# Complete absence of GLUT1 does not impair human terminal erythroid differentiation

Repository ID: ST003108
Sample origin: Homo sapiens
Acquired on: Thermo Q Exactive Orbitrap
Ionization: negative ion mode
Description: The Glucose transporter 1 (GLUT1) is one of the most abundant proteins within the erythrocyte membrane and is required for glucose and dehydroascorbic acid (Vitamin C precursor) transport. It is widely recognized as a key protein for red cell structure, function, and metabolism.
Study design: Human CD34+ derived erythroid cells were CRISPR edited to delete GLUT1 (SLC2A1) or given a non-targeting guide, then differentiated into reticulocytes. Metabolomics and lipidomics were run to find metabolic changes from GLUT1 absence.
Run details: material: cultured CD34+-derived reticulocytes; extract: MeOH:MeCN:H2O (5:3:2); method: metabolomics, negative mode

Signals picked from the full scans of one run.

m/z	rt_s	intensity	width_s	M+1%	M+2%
229.1078	102	5.8e3	4	-	-
175.0966	102	5.2e3	2	-	-
179.0340	102	5.2e3	3	-	-
257.1028	102	4.3e3	2	-	-
270.9749	102	3.5e3	8	-	-
123.0802	102	3.2e3	2	-	-
159.1016	102	6.8e4	4	10	-
215.1283	102	6.1e4	3	10	-
231.1234	102	5.1e4	2	-	-
361.2233	102	4.4e4	2	-	-
169.0860	102	4.2e4	3	-	-
343.1220	102	4.1e4	2	-	-
189.1124	102	3.0e4	2	-	-
306.0766	102	2.5e4	4	14	-
241.1071	102	1.9e4	4	-	-
195.1020	102	1.5e4	4	-	-
171.0473	102	1.2e4	6	-	-
173.9937	102	1.1e4	17	-	-
299.1498	102	7.4e3	4	-	-
113.0957	102	7.0e3	2	-	-
273.1708	102	6.6e3	7	-	-
99.0072	102	6.1e3	12	-	-
171.0653	102	4.7e3	9	-	-
137.0959	102	4.1e3	2	-	-
182.0086	103	6.1e4	2	-	-
183.0038	103	5.7e4	2	-	-
225.1128	103	5.7e4	2	-	-
183.1017	103	5.6e4	4	9	-
165.0910	103	5.6e4	2	-	-
231.1598	103	5.2e4	2	-	-
213.1127	103	2.9e4	3	-	-
199.0969	103	2.1e4	6	-	-
257.1393	103	2.0e4	6	-	-
90.9320	103	1.4e4	19	-	-
139.1116	103	1.2e4	4	-	-
146.9222	103	1.2e4	14	-	-
271.1552	103	1.1e4	4	-	-
166.0499	103	8.8e3	4	-	-
287.1500	103	7.4e3	4	-	-
255.0872	103	7.3e3	3	-	-
297.1335	103	6.4e3	7	-	-
329.1607	103	4.9e3	3	-	-
279.1234	103	3.8e3	2	-	-
138.0548	103	3.5e3	7	-	-
150.0007	103	2.8e3	4	-	-
167.0191	103	4.8e4	3	-	-
297.1707	103	4.7e4	2	11	-
212.9786	103	4.6e4	2	-	-
179.0705	103	3.6e4	2	-	-
425.1641	103	3.5e4	2	-	-
164.0706	103	3.0e4	3	-	-
289.0693	103	2.8e4	2	-	-
259.1550	103	2.6e4	4	-	-
177.0911	103	2.0e4	2	-	-
168.1020	103	1.7e4	2	-	-
233.1213	103	1.6e4	2	-	-
283.1551	103	1.3e4	4	-	-
301.1657	103	1.3e4	3	-	-
255.1233	103	1.2e4	5	-	-
183.1381	103	9.6e3	5	-	-
165.0547	103	8.4e3	4	-	-
213.0250	103	6.5e3	3	-	-
176.9490	103	6.4e3	19	-	-
205.0864	103	5.9e3	2	-	-
129.0029	103	5.9e3	15	-	-
151.1116	103	5.0e3	3	-	-
359.2077	103	3.8e3	3	-	-
315.1450	103	3.5e3	4	-	-
150.0549	103	2.9e3	6	-	-
197.0196	104	7.3e4	2	-	-
191.1069	104	6.8e4	2	-	-
149.0596	104	6.2e4	2	-	-
163.1118	104	4.5e4	2	-	-
227.1285	104	4.2e4	4	-	-
127.0751	104	2.9e4	3	-	-
207.1384	104	2.0e4	5	-	-
223.0970	104	2.0e4	3	-	-
269.1395	104	2.0e4	5	-	-
149.0960	104	1.6e4	2	-	-
357.1555	104	9.1e3	3	-	-
311.1497	104	8.2e3	6	-	-
343.2128	104	8.1e3	2	-	-
287.1864	104	7.1e3	5	-	-
273.1344	104	7.0e3	6	-	-
301.2020	104	6.9e3	3	-	-
251.0917	104	6.5e3	3	-	-
235.0967	104	6.4e3	3	-	-
343.1763	104	6.3e3	4	-	-
345.2283	104	6.1e3	3	-	-
113.0593	104	5.3e3	5	-	-
146.9957	104	4.4e3	7	-	-
339.1445	104	4.1e3	4	-	-
161.9345	104	3.6e3	5	-	-
357.1918	104	3.1e3	3	-	-
156.9981	104	2.9e3	7	-	-
239.1286	104	6.0e4	3	-	-
253.1444	104	5.0e4	6	17	-
313.1195	104	5.0e4	4	17	-
195.1383	104	3.7e4	2	-	-
225.0072	104	3.5e4	2	-	-
160.9379	104	2.1e4	23	-	-
127.1115	104	1.8e4	3	-	-
206.9439	104	1.3e4	21	-	-
162.9333	104	9.4e3	24	-	-
179.1068	104	8.2e3	7	-	-
144.9222	104	5.8e3	10	-	-
189.9743	104	5.5e3	16	-	-
87.0436	104	5.0e3	6	-	-
89.9242	104	4.8e3	14	-	-
339.1813	104	4.4e3	3	-	-
192.9640	104	3.8e3	11	-	-
228.1601	105	4.4e4	2	-	-
209.1179	105	2.3e4	4	-	-
315.1816	105	1.8e4	3	-	-
307.1551	105	1.5e4	4	-	-
247.1371	105	1.5e4	3	-	-
76.9683	105	1.4e4	4	-	-
299.1862	105	1.0e4	5	-	-
253.1058	105	1.0e4	7	-	-
141.1272	105	6.5e3	3	-	-
125.0594	105	6.0e3	10	-	-
242.9433	105	5.0e3	11	-	-
227.9894	105	3.9e4	2	-	-
205.1591	105	2.9e4	2	-	-
323.1499	105	2.8e4	3	-	-
197.1539	105	1.6e4	5	-	-
265.1436	105	1.2e4	4	-	-
157.0679	105	1.1e4	5	-	-
153.1273	105	1.0e4	4	-	-
192.9281	105	9.3e3	12	-	-
163.9514	105	7.9e3	16	-	-
256.9592	105	7.4e3	11	-	-
226.9655	105	6.8e3	7	-	-
191.9455	105	6.7e3	6	-	-
283.1179	105	6.3e3	6	-	-
209.0809	105	5.5e3	6	-	-
206.8972	105	5.5e3	14	-	-
187.1331	106	7.1e4	4	11	-
309.1708	106	6.9e4	4	20	-
248.0798	106	5.1e4	2	-	-
187.0091	106	3.2e4	12	-	-
497.1674	106	2.8e4	2	-	-
263.1651	106	1.8e4	3	-	-
394.2233	106	1.7e4	2	-	-
251.1650	106	1.3e4	4	-	-
285.1707	106	1.2e4	7	-	-
220.9596	106	8.6e3	21	-	-
148.9176	106	7.7e3	12	-	-
149.9357	106	7.3e3	14	-	-
377.1583	106	6.8e3	2	-	-
280.1632	106	6.5e3	5	-	-
161.0629	106	6.0e3	3	-	-
150.9877	106	3.9e3	9	-	-
265.1808	106	7.4e4	2	-	-
94.9790	106	7.4e4	12	-	-
267.1237	106	5.9e4	2	-	-
211.1333	106	5.5e4	4	-	-
237.1494	106	5.4e4	2	-	-
84.9891	106	4.0e4	11	-	-
295.1549	106	3.4e4	3	-	-
172.9569	106	2.8e4	12	-	-
193.0863	106	2.6e4	3	-	-
241.0564	106	2.6e4	11	-	-
307.0526	106	2.6e4	6	20	20
185.0598	106	2.1e4	25	-	-
223.1336	106	1.9e4	6	-	-
131.0700	106	1.6e4	15	-	-
333.1741	106	1.6e4	3	-	-
125.0958	106	1.5e4	3	-	-
96.9585	106	1.1e4	9	-	-
261.1531	106	9.7e3	2	-	-
271.1914	106	9.4e3	4	-	-
285.1340	106	8.7e3	4	-	-
321.0684	106	7.6e3	6	-	-
148.9485	106	7.5e3	9	-	-
99.0800	106	7.1e3	7	-	-
139.0752	106	6.8e3	7	-	-
177.0944	106	6.5e3	3	-	-
208.9393	106	5.3e3	12	-	-
148.9789	106	5.2e3	4	-	-
194.9235	106	4.9e3	9	-	-
82.0395	106	4.8e3	6	-	-
176.9694	106	4.5e3	17	-	-
207.9417	106	4.2e3	8	-	-
205.9614	106	3.3e3	6	-	-
201.1488	107	5.4e4	3	-	-
163.0754	107	5.2e4	3	-	-
162.9670	107	1.6e4	10	-	-
146.9818	107	1.5e4	8	-	-
92.9998	107	1.5e4	11	-	-
233.1544	107	1.2e4	4	-	-
171.0264	107	9.6e3	9	-	-
122.0233	107	9.4e3	24	-	-
380.0508	107	9.0e3	3	-	-
262.9759	107	8.5e3	8	-	-
232.9652	107	8.1e3	7	-	-
164.9262	107	7.7e3	14	-	-
176.9829	107	7.4e3	10	-	-
156.9199	107	6.4e3	9	-	-
159.9381	107	5.9e3	8	-	-
